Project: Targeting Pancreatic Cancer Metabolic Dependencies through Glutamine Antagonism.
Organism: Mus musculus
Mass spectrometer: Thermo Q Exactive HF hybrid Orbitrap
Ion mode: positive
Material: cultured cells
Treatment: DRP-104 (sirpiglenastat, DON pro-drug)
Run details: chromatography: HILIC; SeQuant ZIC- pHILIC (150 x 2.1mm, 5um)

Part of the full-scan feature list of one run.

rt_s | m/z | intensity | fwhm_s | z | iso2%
1483 | 528.8543 | 1.3e5 | 21 | - | -
1483 | 758.8187 | 1.2e5 | 8 | - | -
1483 | 360.8774 | 1.1e5 | 22 | - | -
1483 | 129.0102 | 1.1e5 | 32 | - | -
1483 | 844.7218 | 1.1e5 | 17 | - | -
1483 | 709.7822 | 1.0e5 | 10 | - | -
1483 | 128.9912 | 1.0e5 | 20 | - | -
1483 | 674.8368 | 1.0e5 | 17 | - | -
1483 | 853.7903 | 9.7e4 | 21 | - | -
1483 | 426.8672 | 9.4e4 | 21 | - | -
1483 | 615.3112 | 9.3e4 | 15 | 2 | -
1483 | 168.9060 | 9.1e4 | 27 | - | -
1483 | 590.8549 | 8.9e4 | 14 | - | -
1483 | 751.7716 | 8.4e4 | 20 | - | -
1483 | 128.8484 | 8.2e4 | 28 | - | -
1483 | 152.9484 | 8.2e4 | 31 | - | -
1483 | 815.7459 | 8.1e4 | 12 | - | -
1483 | 593.3281 | 8.0e4 | 12 | 2 | -
1483 | 128.9734 | 8.0e4 | 25 | - | -
1483 | 93.7259 | 7.8e4 | 26 | - | -
1483 | 813.7724 | 7.6e4 | 21 | - | -
1483 | 121.9087 | 7.6e4 | 28 | - | -
1483 | 128.9752 | 6.9e4 | 33 | - | -
1483 | 77.9946 | 6.8e4 | 23 | - | -
1483 | 128.9175 | 6.8e4 | 18 | - | -
1483 | 132.9647 | 6.6e4 | 23 | - | -
1483 | 77.9754 | 6.2e4 | 17 | - | -
1483 | 487.3852 | 5.8e4 | 12 | - | -
1483 | 185.1147 | 5.4e4 | 30 | - | -
1483 | 317.9155 | 5.3e4 | 21 | - | -
1483 | 708.3110 | 5.3e4 | 15 | - | -
1483 | 78.0053 | 5.2e4 | 30 | - | -
1483 | 877.7480 | 5.2e4 | 14 | - | -
1483 | 77.9648 | 5.1e4 | 22 | - | -
1483 | 128.8667 | 4.6e4 | 30 | - | -
1485 | 393.8627 | 2.5e5 | 22 | - | -
1485 | 844.7720 | 2.5e5 | 15 | - | -
1485 | 811.8021 | 2.3e5 | 12 | - | -
1485 | 833.7812 | 2.1e5 | 12 | - | -
1485 | 519.8236 | 2.0e5 | 17 | - | -
1485 | 769.8096 | 1.9e5 | 14 | - | -
1485 | 601.8449 | 1.7e5 | 17 | - | -
1485 | 667.7907 | 1.7e5 | 15 | - | -
1485 | 864.7820 | 1.7e5 | 14 | - | -
1485 | 477.8448 | 1.6e5 | 21 | - | -
1485 | 740.7824 | 1.3e5 | 14 | - | -
1485 | 169.9798 | 1.2e5 | 28 | - | -
1485 | 121.8449 | 1.1e5 | 8 | - | -
1485 | 121.9349 | 1.1e5 | 21 | - | -
1485 | 917.7644 | 1.0e5 | 20 | - | -
1485 | 142.9666 | 1.0e5 | 29 | - | -
1485 | 559.8541 | 1.0e5 | 21 | - | -
1485 | 121.9012 | 9.9e4 | 19 | - | -
1485 | 625.8013 | 9.7e4 | 12 | - | -
1485 | 606.2927 | 9.1e4 | 14 | - | -
1485 | 890.6986 | 8.9e4 | 14 | - | -
1485 | 886.7661 | 8.8e4 | 14 | - | -
1485 | 542.3192 | 8.7e4 | 14 | 2 | -
1485 | 897.7569 | 8.7e4 | 13 | - | -
1485 | 937.7736 | 8.6e4 | 14 | - | -
1485 | 842.8010 | 8.5e4 | 14 | - | -
1485 | 84.9640 | 8.2e4 | 14 | - | -
1485 | 78.0153 | 8.1e4 | 19 | - | -
1485 | 487.7443 | 7.2e4 | 17 | - | -
1485 | 357.9072 | 7.2e4 | 15 | - | -
1485 | 910.6921 | 6.0e4 | 19 | - | -
1485 | 216.6944 | 5.8e4 | 23 | - | -
1485 | 121.8236 | 5.3e4 | 16 | - | -
1485 | 517.8641 | 5.2e4 | 20 | - | -
1485 | 781.3027 | 4.8e4 | 12 | - | -
1485 | 87.2272 | 4.7e4 | 27 | - | -
1485 | 186.9564 | 3.7e4 | 20 | - | -
1486 | 623.8277 | 2.6e5 | 19 | - | -
1486 | 603.8189 | 2.4e5 | 14 | - | -
1486 | 248.9306 | 2.4e5 | 27 | - | -
1486 | 678.7672 | 2.2e5 | 19 | - | -
1486 | 954.6832 | 2.2e5 | 20 | - | -
1486 | 234.9834 | 2.0e5 | 16 | - | -
1486 | 685.8278 | 1.8e5 | 19 | - | -
1486 | 718.8003 | 1.6e5 | 17 | - | -
1486 | 802.7804 | 1.6e5 | 14 | - | -
1486 | 687.8009 | 1.5e5 | 17 | - | -
1486 | 656.8004 | 1.5e5 | 19 | - | -
1486 | 990.7571 | 1.5e5 | 21 | - | -
1486 | 78.0327 | 1.5e5 | 17 | - | -
1486 | 749.7998 | 1.5e5 | 19 | - | -
1486 | 128.6350 | 1.4e5 | 32 | - | -
1486 | 822.7398 | 1.3e5 | 17 | - | -
1486 | 129.2732 | 1.2e5 | 14 | - | -
1486 | 102.9746 | 1.2e5 | 20 | - | -
1486 | 817.7184 | 1.2e5 | 17 | - | -
1486 | 895.7830 | 1.1e5 | 17 | - | -
1486 | 121.8464 | 1.0e5 | 19 | - | -
1486 | 950.7378 | 9.1e4 | 15 | - | -
1486 | 866.7293 | 8.7e4 | 20 | - | -
1486 | 793.7633 | 8.6e4 | 17 | - | -
1486 | 340.9970 | 8.2e4 | 17 | - | -
1486 | 855.7649 | 8.2e4 | 19 | - | -
1486 | 700.7665 | 7.0e4 | 21 | - | -
1486 | 467.3427 | 6.6e4 | 17 | - | -
